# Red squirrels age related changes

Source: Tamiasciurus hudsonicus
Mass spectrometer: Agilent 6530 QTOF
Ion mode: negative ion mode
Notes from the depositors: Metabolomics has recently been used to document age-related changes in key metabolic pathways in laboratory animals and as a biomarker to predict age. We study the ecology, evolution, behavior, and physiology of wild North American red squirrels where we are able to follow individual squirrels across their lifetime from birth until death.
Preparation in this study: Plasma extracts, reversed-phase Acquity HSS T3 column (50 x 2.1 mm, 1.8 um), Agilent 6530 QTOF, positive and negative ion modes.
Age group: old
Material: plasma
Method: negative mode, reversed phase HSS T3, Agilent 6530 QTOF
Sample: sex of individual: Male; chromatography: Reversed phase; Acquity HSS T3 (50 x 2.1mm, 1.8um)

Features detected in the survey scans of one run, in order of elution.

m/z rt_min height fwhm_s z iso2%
629.519 22.29 3.3e3 4 1 -
643.532 22.29 2.5e3 3 1 -
343.082 22.31 9.9e3 4 1 -
526.295 22.31 5.9e3 3 1 -
271.227 22.32 5.9e3 3 1 -
953.593 22.32 4.2e3 2 - -
627.281 22.33 3.5e3 6 - -
467.332 22.33 1.7e3 6 - -
702.342 22.33 1.7e3 2 - -
367.192 22.34 1.2e4 3 1 -
327.254 22.34 8.4e3 3 1 -
645.492 22.34 7.8e3 3 1 18
631.478 22.34 7.7e3 3 1 21
295.227 22.34 4.8e3 4 1 -
520.268 22.34 2.3e3 4 - -
447.136 22.34 2.2e3 3 - -
428.132 22.34 2.1e3 3 - -
421.297 22.34 1.9e3 4 - -
275.200 22.34 6.8e3 4 1 -
973.625 22.34 6.7e3 3 1 24
807.505 22.34 2.2e3 9 1 -
844.551 22.35 3.1e3 3 1 -
598.290 22.35 2.9e3 4 - -
546.285 22.35 2.1e3 3 - -
512.337 22.35 2.1e3 4 1 -
325.274 22.36 1.1e4 4 1 -
676.299 22.36 6.3e3 4 1 -
997.626 22.36 5.8e3 3 1 -
393.281 22.36 2.9e3 3 - -
423.310 22.36 2.6e3 6 - -
424.293 22.36 2.4e3 3 - -
331.228 22.36 2.3e3 3 1 -
649.428 22.36 1.9e3 4 1 -
251.201 22.37 1.1e4 3 1 -
460.284 22.37 4.8e3 3 - -
662.276 22.37 3.4e3 4 1 22
856.517 22.37 3.3e3 4 1 37
313.272 22.37 2.8e3 5 1 -
720.304 22.37 1.7e3 3 - -
578.347 22.38 5.3e3 3 1 -
409.306 22.38 3.3e3 3 - -
570.284 22.38 2.9e3 2 1 -
259.147 22.38 1.7e3 2 - -
604.317 22.39 7.0e3 2 - -
463.297 22.39 3.9e3 10 1 -
682.334 22.39 3.8e3 2 - -
101.935 22.39 3.3e3 5 - -
299.254 22.39 3.2e3 3 - -
369.243 22.39 2.8e3 4 - -
606.318 22.39 2.8e3 3 1 -
648.309 22.39 2.8e3 4 1 55
174.955 22.39 2.3e3 5 - -
119.908 22.39 1.8e3 4 - -
353.203 22.39 1.7e3 7 - -
550.352 22.39 1.1e4 3 1 -
441.278 22.39 1.1e4 2 1 35
381.260 22.39 5.3e3 4 1 -
886.554 22.39 2.4e3 21 - -
279.163 22.39 2.1e3 7 1 -
163.897 22.39 2.1e3 5 - -
368.247 22.39 2.0e3 2 - -
239.201 22.40 4.0e3 7 - -
173.928 22.40 3.3e3 9 - -
129.936 22.40 2.7e3 6 - -
321.241 22.40 2.1e3 3 - -
341.271 22.40 2.0e3 3 - -
544.322 22.40 2.0e3 5 - -
696.306 22.41 2.3e3 7 - -
652.294 22.42 8.1e3 6 1 16
638.279 22.42 5.4e3 7 1 -
506.326 22.43 9.0e3 5 1 7
399.276 22.44 6.9e3 3 - -
906.586 22.44 4.8e3 3 1 20
401.214 22.44 2.5e3 3 - -
421.208 22.44 2.2e3 3 - -
425.327 22.45 1.1e4 4 1 -
957.597 22.45 7.7e3 3 1 13
578.221 22.45 3.2e3 4 1 -
987.644 22.46 5.5e3 3 1 20
832.517 22.46 4.7e3 7 1 22
437.326 22.46 2.0e3 4 1 -
536.256 22.46 1.8e3 3 - -
297.243 22.47 8.2e3 4 1 -
702.322 22.47 5.2e3 7 - -
624.308 22.47 4.3e3 4 1 -
354.150 22.47 2.2e3 4 - -
504.310 22.48 3.9e3 3 - -
339.217 22.48 3.9e3 3 - -
792.574 22.48 2.4e3 3 1 -
134.865 22.48 1.9e3 17 - -
368.256 22.49 2.2e3 3 - -
524.336 22.49 9.3e3 3 1 -
327.127 22.49 7.5e3 3 - -
273.208 22.49 6.6e3 2 - -
582.355 22.49 6.5e3 4 1 -
356.130 22.49 5.5e3 5 - -
885.550 22.49 4.4e3 21 - -
346.101 22.49 4.3e3 4 - -
748.551 22.49 4.3e3 2 1 -
861.550 22.49 3.7e3 15 - -
285.162 22.49 3.0e3 3 - -
379.156 22.49 2.3e3 6 - -
365.105 22.49 2.0e3 3 - -
596.337 22.49 1.9e3 4 1 -
348.100 22.49 1.9e3 3 - -
136.891 22.49 1.8e3 9 - -
565.331 22.49 1.7e3 4 - -
573.492 22.50 5.0e3 4 1 -
400.157 22.50 4.8e3 4 1 -
559.475 22.50 4.8e3 4 1 -
375.133 22.50 4.2e3 4 1 41
313.169 22.50 4.1e3 5 - -
538.335 22.50 4.1e3 3 - -
477.392 22.50 3.7e3 3 - -
606.336 22.50 3.5e3 3 - -
363.176 22.50 2.6e3 3 - -
414.136 22.50 2.2e3 3 - -
436.284 22.51 1.0e4 3 - -
736.550 22.51 6.0e3 3 1 -
804.537 22.51 1.9e3 3 - -
581.479 22.52 8.6e3 3 - -
612.306 22.52 5.7e3 4 - -
690.323 22.52 5.3e3 4 1 -
640.293 22.52 5.2e3 4 1 12
626.280 22.52 5.0e3 2 1 14
820.519 22.52 4.7e3 4 1 -
528.311 22.52 3.6e3 2 1 -
494.327 22.52 3.5e3 4 1 -
614.305 22.52 2.2e3 2 - -
415.283 22.52 2.1e3 6 - -
382.262 22.52 1.7e3 7 - -
850.619 22.53 6.1e3 3 1 -
363.253 22.53 5.6e3 3 - -
975.644 22.53 2.6e3 3 1 -
680.294 22.53 1.8e3 3 - -
758.313 22.53 1.7e3 3 1 -
301.217 22.54 7.8e3 4 1 -
369.241 22.54 3.6e3 7 - -
217.952 22.54 2.4e3 14 - -
248.961 22.54 2.0e3 14 - -
128.949 22.54 2.0e3 10 - -
327.284 22.54 8.7e3 2 - -
131.945 22.54 4.9e3 10 - -
449.325 22.54 2.6e3 10 - -
516.322 22.55 4.5e3 3 - -
325.273 22.55 4.0e3 4 - -
406.146 22.55 4.0e3 6 - -
650.325 22.55 3.9e3 3 - -
858.531 22.55 3.4e3 6 1 -
728.338 22.55 3.2e3 2 - -
437.325 22.55 2.9e3 7 - -
532.337 22.55 2.5e3 3 1 -
595.357 22.55 2.3e3 4 - -
580.364 22.56 8.5e3 6 1 -
438.301 22.56 5.5e3 3 - -
786.565 22.56 5.0e3 3 1 -
425.148 22.56 4.5e3 6 - -
678.312 22.56 3.3e3 3 - -
645.555 22.56 3.2e3 4 1 -
664.294 22.56 2.9e3 3 1 -
758.571 22.57 3.8e3 2 - -
647.355 22.57 3.2e3 4 - -
812.578 22.57 2.6e3 3 - -
392.166 22.57 2.3e3 3 - -
798.562 22.57 2.2e3 3 1 -
648.348 22.57 1.9e3 4 - -
960.566 22.57 1.8e3 3 - -
481.181 22.57 1.8e3 6 - -
413.192 22.58 8.0e3 3 1 -
555.440 22.58 6.9e3 2 1 -
877.628 22.58 5.9e3 3 1 -
134.892 22.58 3.8e3 8 - -
407.170 22.58 3.2e3 3 1 -
403.161 22.58 3.1e3 3 - -
713.399 22.58 3.0e3 3 1 -
871.610 22.58 2.9e3 3 - -
635.383 22.58 2.6e3 3 - -
707.395 22.58 2.6e3 3 1 -
692.413 22.58 2.6e3 3 1 -
939.599 22.58 2.5e3 2 1 -
347.216 22.58 2.5e3 4 - -
945.613 22.58 2.4e3 2 - -
649.341 22.58 2.2e3 4 - -
415.123 22.58 2.0e3 6 - -
375.150 22.58 1.9e3 3 - -
405.090 22.58 1.8e3 3 - -
265.216 22.58 1.7e3 4 - -
914.609 22.59 4.8e3 4 1 31
457.281 22.59 4.1e3 4 1 -
696.368 22.59 3.1e3 4 1 -
464.152 22.59 3.0e3 6 1 -
868.569 22.59 9.9e3 3 1 17
657.366 22.59 9.7e3 4 - -
936.558 22.59 2.8e3 2 - -
462.300 22.60 9.0e3 3 1 -
450.171 22.60 7.2e3 6 1 -
297.243 22.60 3.5e3 4 - -
985.661 22.60 1.7e3 5 - -
704.339 22.61 4.9e3 5 - -
640.296 22.61 4.8e3 6 1 -
